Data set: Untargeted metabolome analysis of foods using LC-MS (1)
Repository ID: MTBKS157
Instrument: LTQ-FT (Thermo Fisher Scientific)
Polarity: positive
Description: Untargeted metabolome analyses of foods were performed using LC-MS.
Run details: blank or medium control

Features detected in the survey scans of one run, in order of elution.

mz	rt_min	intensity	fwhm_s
552.398	89.86	4.3e3	16
345.282	89.86	3.5e3	21
394.578	89.86	3.4e3	23
394.298	89.89	4.7e3	123
298.246	89.89	3.2e3	7
333.263	89.89	3.0e3	25
313.237	89.89	2.7e3	30
613.747	89.91	3.7e3	11
613.758	89.91	3.1e3	14
311.221	89.91	2.8e3	34
690.450	89.91	2.6e3	12
281.247	89.94	3.1e3	21
690.520	89.97	5.7e3	7
613.796	89.97	5.6e3	9
789.161	89.97	4.0e3	9
424.942	89.97	2.9e3	12
346.295	90.00	3.1e3	72
440.304	90.00	2.6e3	28
743.437	90.03	6.0e3	41
253.086	90.03	2.6e3	21
1380.954	90.09	3.2e3	39
298.246	90.09	3.2e3	19
552.409	90.09	3.1e3	16
454.247	90.09	3.0e3	45
536.264	90.12	3.0e3	16
552.386	90.12	2.8e3	23
454.283	90.15	3.1e3	25
279.232	90.15	3.0e3	19
522.249	90.15	2.7e3	16
333.263	90.18	3.5e3	18
690.516	90.21	5.5e3	9
613.792	90.21	5.2e3	7
281.247	90.21	3.2e3	18
424.938	90.21	3.1e3	11
345.282	90.21	3.1e3	14
699.410	90.24	5.7e3	42
552.403	90.24	4.1e3	28
346.295	90.24	2.8e3	16
613.770	90.27	6.1e3	12
1380.915	90.27	3.1e3	61
394.572	90.27	3.0e3	49
458.278	90.30	6.5e3	76
690.486	90.30	6.1e3	12
324.207	90.30	5.7e3	16
613.757	90.33	5.6e3	40
789.119	90.33	4.5e3	21
552.385	90.33	3.5e3	34
472.257	90.33	3.2e3	37
283.263	90.36	4.3e3	27
298.246	90.36	3.0e3	19
314.269	90.39	2.6e3	9
690.467	90.42	5.5e3	9
613.751	90.42	5.3e3	9
789.101	90.42	4.3e3	9
431.243	90.42	3.2e3	264
277.180	90.45	4.2e3	18
328.275	90.45	3.3e3	62
394.554	90.45	2.9e3	9
552.394	90.51	3.8e3	7
394.573	90.51	3.2e3	16
424.924	90.51	3.2e3	16
454.283	90.51	3.1e3	21
1380.941	90.51	2.9e3	16
281.247	90.51	2.9e3	18
314.269	90.51	2.8e3	18
789.146	90.56	3.9e3	9
589.464	90.56	3.9e3	25
345.282	90.56	3.5e3	20
298.246	90.56	2.8e3	15
613.780	90.59	4.5e3	22
249.206	90.59	2.7e3	113
424.933	90.59	2.7e3	16
378.248	90.68	3.0e3	83
422.257	90.68	2.8e3	120
655.384	90.71	4.0e3	44
789.107	90.75	3.7e3	8
472.257	90.75	3.3e3	29
281.247	90.75	3.2e3	27
424.910	90.75	2.8e3	15
324.207	90.78	6.1e3	33
789.122	90.78	4.1e3	29
552.390	90.78	3.8e3	20
424.916	90.78	3.1e3	13
690.469	90.81	5.2e3	15
552.376	90.81	3.3e3	17
311.222	90.81	3.0e3	53
394.557	90.81	2.9e3	19
364.269	90.87	3.6e3	121
345.282	90.87	2.9e3	13
328.275	90.91	3.8e3	51
1380.940	90.91	3.2e3	21
789.130	90.94	4.6e3	30
283.263	90.94	4.2e3	10
346.259	90.94	4.0e3	105
424.925	90.94	3.1e3	17
611.358	90.97	3.6e3	30
552.396	90.97	3.3e3	17
283.263	91.03	5.2e3	17
552.385	91.03	3.3e3	11
673.414	91.10	3.8e3	20
298.246	91.10	2.7e3	23
454.246	91.16	2.7e3	27
424.927	91.19	3.0e3	24
690.467	91.22	4.1e3	13
281.247	91.22	3.5e3	19
454.283	91.28	3.8e3	47
279.232	91.28	2.8e3	32
690.507	91.38	6.0e3	13
613.786	91.38	5.9e3	9
283.263	91.38	4.1e3	11
552.409	91.38	3.7e3	9
394.580	91.38	2.7e3	7
422.257	91.41	2.8e3	36
613.754	91.47	5.8e3	9
789.110	91.47	4.4e3	30
424.913	91.47	3.3e3	23
394.561	91.47	3.2e3	10
673.414	91.47	2.9e3	33
281.247	91.50	4.0e3	17
552.376	91.50	2.7e3	13
540.332	91.53	3.9e3	47
283.263	91.53	3.8e3	15
298.246	91.53	3.1e3	21
690.486	91.56	6.1e3	17
552.392	91.56	3.9e3	15
394.571	91.56	3.1e3	11
613.767	91.60	5.7e3	10
424.920	91.60	3.2e3	23
613.789	91.66	4.4e3	6
345.282	91.66	4.1e3	69
394.298	91.69	3.7e3	17
281.247	91.69	3.3e3	20
613.773	91.72	4.2e3	9
672.411	91.75	4.6e3	117
373.240	91.75	3.9e3	57
789.133	91.75	3.5e3	21
505.222	91.75	2.9e3	19
283.263	91.84	4.3e3	20
454.246	91.84	2.8e3	43
364.269	91.88	3.3e3	40
472.257	91.90	4.2e3	111
789.147	91.93	3.7e3	12
378.248	91.93	2.9e3	48
394.298	91.96	3.5e3	34
454.283	91.96	3.1e3	38
632.153	91.96	2.6e3	21
805.493	91.99	3.3e3	96
422.257	91.99	2.8e3	19
613.780	92.02	3.9e3	12
690.490	92.11	5.6e3	18
613.771	92.11	5.3e3	12
789.123	92.11	4.2e3	23
552.397	92.11	3.6e3	14
281.247	92.14	3.5e3	20
283.263	92.17	4.5e3	13
789.142	92.17	3.6e3	27
552.405	92.17	3.5e3	56
345.282	92.17	3.4e3	9
690.525	92.20	5.8e3	16
613.802	92.20	5.5e3	16
552.424	92.20	3.8e3	11
364.269	92.20	3.1e3	33
424.941	92.20	2.9e3	20
789.160	92.26	4.0e3	15
346.259	92.26	3.2e3	82
298.246	92.29	3.0e3	33
613.793	92.32	4.8e3	15
281.247	92.32	3.2e3	9
552.415	92.32	2.9e3	15
376.288	92.32	2.9e3	20
373.240	92.35	3.9e3	57
249.206	92.35	2.8e3	31
279.232	92.35	2.7e3	18
431.243	92.41	2.9e3	102
444.299	92.41	2.7e3	29
281.247	92.44	3.9e3	9
424.919	92.44	2.9e3	31
324.207	92.47	5.4e3	22
789.125	92.47	3.5e3	20
535.838	92.50	6.2e3	9
394.567	92.50	2.7e3	15
613.771	92.54	5.0e3	24
552.394	92.54	3.2e3	15
394.298	92.54	3.1e3	11
427.291	92.54	3.0e3	161
422.293	92.56	3.6e3	95
324.207	92.60	5.0e3	11
281.247	92.60	3.8e3	9
440.304	92.60	2.8e3	130
332.279	92.66	4.2e3	27
789.140	92.66	4.1e3	13
454.247	92.66	4.0e3	102
424.927	92.69	2.6e3	43
281.247	92.72	3.4e3	21
279.232	92.72	3.1e3	20
422.257	92.72	3.0e3	72
298.246	92.75	2.8e3	25
613.748	92.78	5.4e3	9
364.269	92.78	3.2e3	13
424.908	92.78	3.0e3	16
